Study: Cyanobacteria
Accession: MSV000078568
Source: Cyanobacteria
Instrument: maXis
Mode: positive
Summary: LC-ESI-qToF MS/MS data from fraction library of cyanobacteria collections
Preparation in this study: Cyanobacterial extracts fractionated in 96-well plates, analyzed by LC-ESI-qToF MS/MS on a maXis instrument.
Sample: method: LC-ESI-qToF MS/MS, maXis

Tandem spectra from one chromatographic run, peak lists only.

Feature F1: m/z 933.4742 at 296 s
# Mass | RA
478.2328 | 10000
479.2353 | 3154
480.2293 | 4238
481.2333 | 1285

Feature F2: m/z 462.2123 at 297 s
# Mass | RA
109.1025 | 1053
219.0986 | 1263
241.0708 | 1070
275.1986 | 2754
276.2057 | 1666
353.2240 | 1385
398.2146 | 7104
399.2111 | 2280
427.2265 | 1509
459.2205 | 1088
459.3242 | 1333
460.2023 | 1316
460.2650 | 1070
462.2091 | 10000

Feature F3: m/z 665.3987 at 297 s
# Mass | RA
207.0962 | 1816
229.0820 | 2693
257.1099 | 1545
297.1511 | 1608
333.2020 | 1858
337.1735 | 4592
351.1659 | 1732
353.1812 | 1337
355.1875 | 10000
356.1846 | 4719
357.1491 | 3193
357.2104 | 2588
360.2536 | 1523
375.2182 | 1440

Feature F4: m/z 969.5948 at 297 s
# Mass | RA
211.0647 | 2345
229.0782 | 1855
251.0962 | 1807
291.1287 | 4817
309.1365 | 2839
331.1576 | 8311
332.1609 | 2212
349.1694 | 10000
350.1718 | 2954
367.1806 | 4146
503.2669 | 1631
543.3040 | 1469
583.3279 | 1287
641.3696 | 2133

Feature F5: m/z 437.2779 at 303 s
# Mass | RA
115.0513 | 587
137.0405 | 576
147.0493 | 678
159.1210 | 667
229.0711 | 938
252.0711 | 689
275.1415 | 633
294.1817 | 994
337.1859 | 859
349.1735 | 1254
376.2222 | 610
419.2937 | 633
435.2869 | 994
437.2781 | 10000

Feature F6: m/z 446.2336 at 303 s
# Mass | RA
165.0246 | 335
227.1461 | 360
237.1835 | 316
246.1092 | 441
295.1746 | 323
316.2016 | 316
333.1975 | 472
335.2199 | 354
336.2313 | 670
338.2623 | 316
341.2065 | 435
402.2289 | 403
430.2294 | 304
446.2350 | 10000

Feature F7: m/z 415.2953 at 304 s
# Mass | RA
159.0927 | 2278
160.0774 | 6782
175.0882 | 2637
177.1022 | 5034
280.1022 | 2106
307.0845 | 1935
326.1035 | 2261
333.1942 | 2003
340.1214 | 2551
341.1245 | 2534
383.2697 | 10000
384.2726 | 3135
413.1504 | 2415
415.2903 | 3135

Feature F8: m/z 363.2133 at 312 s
# Mass | RA
89.0449 | 649
119.0846 | 637
122.0722 | 662
155.0872 | 662
179.1021 | 828
189.1143 | 675
191.1061 | 637
211.0949 | 701
229.0686 | 701
285.0945 | 637
344.7171 | 624
360.2389 | 1210
361.2343 | 10000
363.2127 | 7070

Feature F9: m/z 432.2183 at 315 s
# Mass | RA
156.9790 | 871
221.0973 | 889
233.8235 | 941
250.9283 | 1097
260.9450 | 975
281.9307 | 975
305.1397 | 1464
314.1031 | 1097
323.7424 | 958
368.2548 | 1185
400.6560 | 993
429.2511 | 889
430.2468 | 1063
432.2162 | 10000

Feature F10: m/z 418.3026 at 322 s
# Mass | RA
235.2059 | 2029
253.2172 | 1864
290.2007 | 5498
290.6986 | 2369
299.2061 | 7612
299.7072 | 2130
309.1737 | 4114
327.1834 | 7412
328.1887 | 2167
345.1959 | 2443
393.2859 | 2305
393.7810 | 1442
402.2884 | 10000
402.7917 | 3967

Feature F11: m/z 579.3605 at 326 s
# Mass | RA
264.1637 | 2285
279.1955 | 2893
293.2074 | 5576
295.1617 | 2222
301.1791 | 4653
306.2401 | 2852
308.1962 | 7632
309.1825 | 10000
310.1953 | 3564
313.1916 | 2474
327.1832 | 2411
448.2997 | 2957
566.3816 | 2664
579.3615 | 3438

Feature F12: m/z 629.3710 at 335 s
# Mass | RA
191.0662 | 2271
263.1347 | 2512
293.2099 | 4385
294.2122 | 1820
295.1530 | 2566
301.1736 | 2427
313.1642 | 2097
357.2027 | 10000
358.2046 | 2859
359.2197 | 6499
360.2248 | 1958
361.2345 | 6362
371.1640 | 2374
551.3580 | 2913

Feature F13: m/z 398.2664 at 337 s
# Mass | RA
121.0672 | 1071
158.1109 | 1071
183.1138 | 1282
199.0737 | 2017
284.2182 | 1071
295.1824 | 1827
309.1788 | 1428
314.1988 | 1597
325.6651 | 1177
327.1799 | 2732
359.2495 | 1198
373.1746 | 1344
380.1615 | 1093
398.2673 | 10000

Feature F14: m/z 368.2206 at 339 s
# Mass | RA
113.0300 | 618
117.0668 | 630
133.0951 | 595
155.1070 | 618
191.1122 | 630
197.0770 | 922
239.1001 | 583
281.2964 | 618
293.2078 | 5601
319.2426 | 735
329.2378 | 641
353.1341 | 595
366.2564 | 759
368.2206 | 10000

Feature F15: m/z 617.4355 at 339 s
# Mass | RA
279.1925 | 754
280.1978 | 548
301.1750 | 10000
302.1775 | 1976
313.2205 | 482
335.2163 | 407
336.2357 | 773
339.2507 | 792
349.1971 | 1298
357.1934 | 515

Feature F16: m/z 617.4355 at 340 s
# Mass | RA
279.1900 | 807
293.2121 | 414
301.1747 | 10000
302.1776 | 2986
313.2185 | 446
318.2298 | 420
327.2402 | 558
336.2414 | 1041
336.7423 | 521
339.2475 | 1015
349.1978 | 797
357.2079 | 494
361.2316 | 638
615.4855 | 430

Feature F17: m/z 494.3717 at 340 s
# Mass | RA
309.1678 | 668
318.2338 | 1100
318.7307 | 1100
327.2364 | 1054
327.7431 | 679
336.2413 | 10000
336.7423 | 2295
337.2464 | 691
338.7384 | 808
341.7194 | 679
347.2431 | 668
365.1470 | 808
492.2433 | 890
492.2815 | 1627

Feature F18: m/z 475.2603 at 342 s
# Mass | RA
165.0552 | 972
189.1663 | 903
203.0557 | 989
213.1588 | 886
221.1212 | 1562
233.0938 | 903
242.1380 | 920
249.0686 | 989
313.7225 | 920
318.2298 | 903
349.1652 | 938
407.7388 | 938
473.2797 | 2378
475.2607 | 10000

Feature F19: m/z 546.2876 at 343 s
# Mass | RA
279.1930 | 10000
280.1944 | 955
293.2079 | 3152
294.2104 | 562
464.2058 | 1088
465.2124 | 424
546.2852 | 962

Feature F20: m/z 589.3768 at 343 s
# Mass | RA
139.1126 | 952
247.1315 | 2493
279.1920 | 10000
280.1945 | 2500
295.2319 | 863
313.1645 | 936
317.2091 | 8643
318.2120 | 2715
319.1855 | 1062
319.2248 | 1254
320.2575 | 885
335.2190 | 3997
336.2249 | 1224
589.3784 | 1578

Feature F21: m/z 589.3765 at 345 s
# Mass | RA
247.1270 | 776
277.2166 | 673
279.1944 | 10000
280.1996 | 1782
293.2068 | 1012
317.2088 | 5166
318.2113 | 1242
319.1883 | 3313
319.2298 | 656
320.1907 | 1047
333.1787 | 690
335.2194 | 1219
351.1802 | 713
589.3765 | 972

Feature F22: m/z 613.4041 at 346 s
# Mass | RA
279.1966 | 1071
301.1743 | 9326
302.1792 | 1611
317.2076 | 2207
318.2177 | 1247
319.1875 | 3057
339.2493 | 10000
340.2545 | 7812
341.1657 | 1390
341.2577 | 1755
343.2225 | 1534
357.1967 | 1458
361.2316 | 1270
611.4155 | 1379

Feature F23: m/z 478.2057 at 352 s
# Mass | RA
108.0872 | 357
133.0715 | 357
168.0993 | 357
217.1115 | 357
285.1551 | 370
295.1800 | 370
344.2565 | 693
345.2632 | 588
366.2420 | 859
442.6867 | 390
445.1861 | 410
475.2561 | 627
476.2520 | 964
478.2063 | 10000

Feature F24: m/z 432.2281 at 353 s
# Mass | RA
98.8969 | 224
140.0555 | 206
178.0587 | 206
225.1496 | 173
318.9793 | 177
323.8822 | 209
336.1627 | 256
351.1880 | 321
354.2344 | 216
357.1767 | 209
378.4362 | 216
379.2885 | 209
428.4188 | 188
432.2270 | 10000

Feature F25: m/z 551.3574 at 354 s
# Mass | RA
263.1302 | 533
277.2205 | 657
279.1934 | 10000
280.1979 | 2382
281.1431 | 753
292.0592 | 424
293.2104 | 4419
294.2135 | 1249
295.1562 | 833
295.2272 | 884
301.1751 | 1315
313.1670 | 1498
548.8367 | 424
549.3240 | 694

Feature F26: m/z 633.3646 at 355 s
# Mass | RA
293.2066 | 2632
301.1747 | 1556
317.2020 | 1506
318.2191 | 1060
319.1797 | 1837
339.2514 | 1176
340.2564 | 1176
357.1712 | 1126
361.2348 | 10000
362.2359 | 2964
365.1980 | 1109
374.2122 | 1076
517.3313 | 1176
633.3685 | 6572

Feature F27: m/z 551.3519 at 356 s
# Mass | RA
88.9134 | 682
181.1073 | 640
189.1635 | 940
263.1347 | 1467
279.1923 | 10000
280.1982 | 1002
281.1416 | 1002
287.1649 | 764
293.2080 | 3079
295.1573 | 795
301.1768 | 1766
313.1736 | 1528
528.1844 | 671
549.3429 | 713

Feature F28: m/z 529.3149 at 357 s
# Mass | RA
147.0855 | 865
185.1068 | 930
221.1567 | 897
245.1234 | 865
272.1764 | 848
382.6840 | 897
385.1057 | 946
400.2321 | 946
432.2184 | 881
455.2580 | 946
481.2649 | 1060
518.8326 | 848
526.2996 | 881
529.3173 | 10000

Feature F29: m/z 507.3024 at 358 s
# Mass | RA
99.0475 | 765
107.0489 | 765
215.0957 | 909
277.1625 | 781
289.1815 | 893
292.1650 | 814
299.1635 | 845
311.0212 | 765
432.2190 | 1420
433.2092 | 1467
504.2727 | 1691
504.8268 | 1021
505.3384 | 1085
507.3040 | 10000

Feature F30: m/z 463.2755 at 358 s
# Mass | RA
141.0751 | 790
174.0948 | 760
175.1126 | 1008
197.1268 | 822
218.1011 | 806
373.2008 | 775
409.7471 | 945
423.9324 | 915
447.2548 | 775
452.2693 | 884
460.2447 | 2388
460.7373 | 853
461.2785 | 1070
463.2758 | 10000

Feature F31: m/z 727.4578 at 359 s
# Mass | RA
142.0792 | 812
176.0805 | 752
201.1346 | 737
313.1695 | 797
318.1412 | 782
321.0554 | 933
361.2305 | 1038
369.0559 | 782
376.2290 | 947
470.5538 | 842
481.7674 | 767
646.3085 | 857
690.0071 | 812
727.4599 | 10000

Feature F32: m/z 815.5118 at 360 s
# Mass | RA
117.0690 | 498
205.1600 | 560
219.0956 | 498
247.0969 | 560
276.0734 | 560
309.1146 | 498
335.2346 | 488
336.2302 | 508
365.1053 | 529
479.2152 | 664
681.3608 | 508
701.2617 | 581
778.0460 | 519
815.5127 | 10000

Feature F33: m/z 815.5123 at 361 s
# Mass | RA
114.1181 | 465
151.0757 | 438
169.1020 | 538
191.0654 | 456
256.2340 | 438
366.2203 | 447
386.4153 | 456
456.1970 | 674
476.1825 | 483
485.7552 | 520
503.1610 | 474
637.3882 | 456
692.3457 | 474
815.5095 | 10000

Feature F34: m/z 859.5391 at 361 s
# Mass | RA
132.0517 | 529
174.0894 | 474
176.0303 | 427
197.0429 | 446
366.2377 | 455
371.1693 | 427
405.1908 | 436
460.2957 | 492
469.5222 | 501
552.7950 | 501
574.2347 | 613
591.3588 | 529
856.5798 | 864
859.5339 | 10000

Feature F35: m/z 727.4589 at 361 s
# Mass | RA
173.1192 | 455
244.1335 | 510
263.1006 | 482
312.2472 | 473
364.0638 | 455
374.2355 | 500
392.2170 | 491
470.2816 | 455
587.9370 | 537
681.2410 | 619
706.8912 | 500
710.7753 | 464
724.4164 | 510
727.4593 | 10000

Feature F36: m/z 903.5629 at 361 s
# Mass | RA
258.1939 | 673
271.1711 | 673
337.0700 | 727
338.2074 | 660
432.2438 | 619
448.2316 | 1198
460.1932 | 714
488.2632 | 646
508.2470 | 673
537.2943 | 646
586.3358 | 660
671.2828 | 794
900.6245 | 861
903.5608 | 10000

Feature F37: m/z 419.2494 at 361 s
# Mass | RA
133.0439 | 710
145.1416 | 810
199.1354 | 753
234.1282 | 810
242.0977 | 781
287.1718 | 980
296.1553 | 739
304.0231 | 810
402.2076 | 795
416.2482 | 1434
416.3136 | 1094
417.2480 | 1051
417.3042 | 923
419.2530 | 10000

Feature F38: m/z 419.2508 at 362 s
# Mass | RA
145.0816 | 1017
169.0062 | 961
253.1529 | 961
295.2038 | 961
302.0688 | 998
302.1804 | 1055
307.1892 | 942
357.2262 | 1168
376.1884 | 1036
406.2450 | 1036
416.2502 | 1036
416.3034 | 979
416.7380 | 1017
419.2495 | 10000

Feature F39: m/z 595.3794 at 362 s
# Mass | RA
134.0582 | 946
139.0680 | 861
147.1193 | 963
235.0548 | 861
279.1914 | 1166
330.9299 | 912
343.2256 | 980
376.2557 | 845
382.7228 | 895
427.6858 | 861
461.2397 | 997
523.2906 | 845
529.4111 | 845
595.3795 | 10000

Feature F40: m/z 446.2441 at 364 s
# Mass | RA
220.1219 | 544
275.1678 | 544
276.1261 | 555
290.8904 | 555
301.1874 | 608
316.6553 | 704
335.2162 | 544
375.1906 | 757
376.1862 | 959
383.1564 | 714
401.1602 | 831
411.2628 | 768
413.2755 | 544
446.2412 | 10000

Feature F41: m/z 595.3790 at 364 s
# Mass | RA
95.9950 | 956
128.0592 | 939
149.0253 | 1009
189.1334 | 905
295.1639 | 1670
318.2120 | 905
340.1096 | 835
481.7584 | 852
554.0028 | 870
561.2973 | 1113
570.2923 | 1130
580.9839 | 905
593.2768 | 905
595.3800 | 10000

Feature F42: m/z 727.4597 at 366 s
# Mass | RA
264.1118 | 60
343.2019 | 107
361.2378 | 72
370.2396 | 65
401.1619 | 77
413.2647 | 73
414.2610 | 104
512.2128 | 108
641.3563 | 121
723.4329 | 77
723.5139 | 126
724.3815 | 449
725.3789 | 264
727.4604 | 10000

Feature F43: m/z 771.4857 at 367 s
# Mass | RA
119.0823 | 82
145.0983 | 92
175.0767 | 95
175.1624 | 104
257.1139 | 92
315.1764 | 92
336.1313 | 92
417.2133 | 84
435.2216 | 101
507.2815 | 125
685.3862 | 127
732.4975 | 90
769.6017 | 84
771.4832 | 10000

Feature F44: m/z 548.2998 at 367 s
# Mass | RA
173.1007 | 1288
236.1392 | 1265
301.1728 | 1686
309.1457 | 1288
344.2661 | 1335
371.2074 | 1359
430.2331 | 1545
464.2079 | 6255
465.2096 | 3091
479.2712 | 1757
507.3427 | 1733
546.2859 | 10000
546.3962 | 1405
548.2941 | 4167

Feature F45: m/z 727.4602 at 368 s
# Mass | RA
227.1040 | 75
328.1876 | 74
348.7307 | 75
362.2470 | 163
642.3559 | 112
643.3514 | 98
685.4343 | 116
706.4861 | 86
720.8981 | 74
723.5203 | 137
724.3862 | 195
725.0417 | 74
725.3741 | 113
727.4589 | 10000

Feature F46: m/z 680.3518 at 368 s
# Mass | RA
344.2220 | 865
361.2361 | 2390
468.1989 | 3811
469.2024 | 1990
480.2411 | 1356
482.2196 | 1227
563.2696 | 1886
581.2827 | 1344
582.2730 | 917
597.3262 | 2313
611.3527 | 969
638.8009 | 878
678.4782 | 3411
680.3520 | 10000

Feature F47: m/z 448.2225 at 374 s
# Mass | RA
149.0967 | 571
165.1013 | 582
171.0826 | 500
214.8855 | 459
233.0696 | 541
274.1883 | 459
317.1480 | 592
337.2349 | 1112
337.2747 | 643
367.1847 | 520
369.9549 | 541
393.0715 | 469
446.2426 | 1235
448.2227 | 10000

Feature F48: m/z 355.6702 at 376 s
# Mass | RA
79.0978 | 622
97.1033 | 1066
190.9279 | 622
191.0635 | 1632
257.0822 | 677
257.1216 | 1132
275.1317 | 921
279.1907 | 721
297.0993 | 1099
297.1289 | 644
315.0919 | 888
320.0825 | 677
353.2178 | 955
355.6708 | 10000

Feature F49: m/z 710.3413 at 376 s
# Mass | RA
132.9682 | 464
136.0498 | 375
343.1521 | 442
353.0668 | 442
355.6694 | 405
540.3482 | 456
593.2702 | 1170
604.4355 | 405
609.2896 | 419
638.3004 | 427
639.4084 | 648
640.4087 | 434
703.6249 | 478
710.3406 | 10000

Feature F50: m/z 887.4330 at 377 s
# Mass | RA
178.0297 | 797
603.3536 | 856
604.3633 | 777
615.3229 | 1132
647.3528 | 2291
648.3615 | 1027
675.3427 | 836
707.3686 | 5146
708.3697 | 1573
767.3890 | 1448
768.3948 | 922
827.4033 | 1113
828.4175 | 876
887.4330 | 10000

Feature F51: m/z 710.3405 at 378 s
# Mass | RA
214.1684 | 342
333.7713 | 421
334.2715 | 1105
371.1733 | 457
498.1849 | 457
540.2789 | 390
552.3414 | 336
578.1287 | 408
580.2026 | 330
587.3293 | 336
639.3996 | 522
706.4807 | 360
707.3762 | 367
710.3386 | 10000

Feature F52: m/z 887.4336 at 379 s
# Mass | RA
178.0347 | 1152
603.3622 | 1636
604.3631 | 787
615.3136 | 911
647.3465 | 2212
648.3545 | 1152
675.3468 | 872
707.3682 | 4626
708.3729 | 2150
709.3763 | 1013
767.3944 | 2041
768.3840 | 802
827.4133 | 950
887.4304 | 10000

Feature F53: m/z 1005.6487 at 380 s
# Mass | RA
694.3666 | 10000
695.3699 | 3562
696.3713 | 1107

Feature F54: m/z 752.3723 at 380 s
# Mass | RA
126.0626 | 824
227.1251 | 1410
315.0995 | 1236
331.2488 | 1078
333.1104 | 1632
334.2696 | 1316
347.6909 | 840
435.1313 | 856
442.2262 | 856
540.2349 | 872
653.3167 | 1078
654.3047 | 872
692.3668 | 1078
752.3690 | 10000

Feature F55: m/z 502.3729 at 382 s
# Mass | RA
82.0726 | 3958
121.0635 | 7778
182.9846 | 3889
185.1258 | 3611
204.0212 | 3818
207.1403 | 3611
247.2155 | 4097
289.1499 | 4307
355.6698 | 6665
359.2102 | 5557
389.6539 | 4097
485.3523 | 8818
486.3487 | 10000
502.3784 | 4722

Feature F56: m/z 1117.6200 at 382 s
# Mass | RA
694.3670 | 10000
695.3704 | 3921
696.3713 | 1354

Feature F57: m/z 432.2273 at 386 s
# Mass | RA
159.0760 | 596
176.0970 | 645
198.0866 | 723
210.0207 | 557
222.1111 | 577
226.1246 | 606
226.9550 | 831
273.0757 | 577
334.2740 | 801
337.2494 | 684
353.1929 | 674
382.2601 | 880
383.2592 | 860
432.2280 | 10000

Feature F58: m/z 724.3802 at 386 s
# Mass | RA
139.0400 | 3003
197.1087 | 2091
279.2175 | 2091
288.0936 | 2129
334.2743 | 3916
348.1382 | 2244
362.2247 | 2546
375.2506 | 3384
396.1954 | 2244
403.1853 | 2206
409.2357 | 2167
582.2856 | 2206
722.4932 | 5400
724.3795 | 10000

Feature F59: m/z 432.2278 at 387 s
# Mass | RA
130.0650 | 221
151.1493 | 172
226.9554 | 218
229.0758 | 246
247.0852 | 238
304.1310 | 183
310.1809 | 393
326.1993 | 249
334.2727 | 370
390.2433 | 292
399.2624 | 310
418.2721 | 192
429.3324 | 281
432.2291 | 10000

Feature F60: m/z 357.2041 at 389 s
# Mass | RA
122.0943 | 515
150.0648 | 491
151.0364 | 1088
152.0422 | 456
191.0686 | 1591
192.0739 | 760
217.0837 | 515
229.0816 | 731
300.2325 | 503
324.2067 | 818
339.1908 | 655
355.2825 | 10000
355.6700 | 3977
357.2051 | 6416
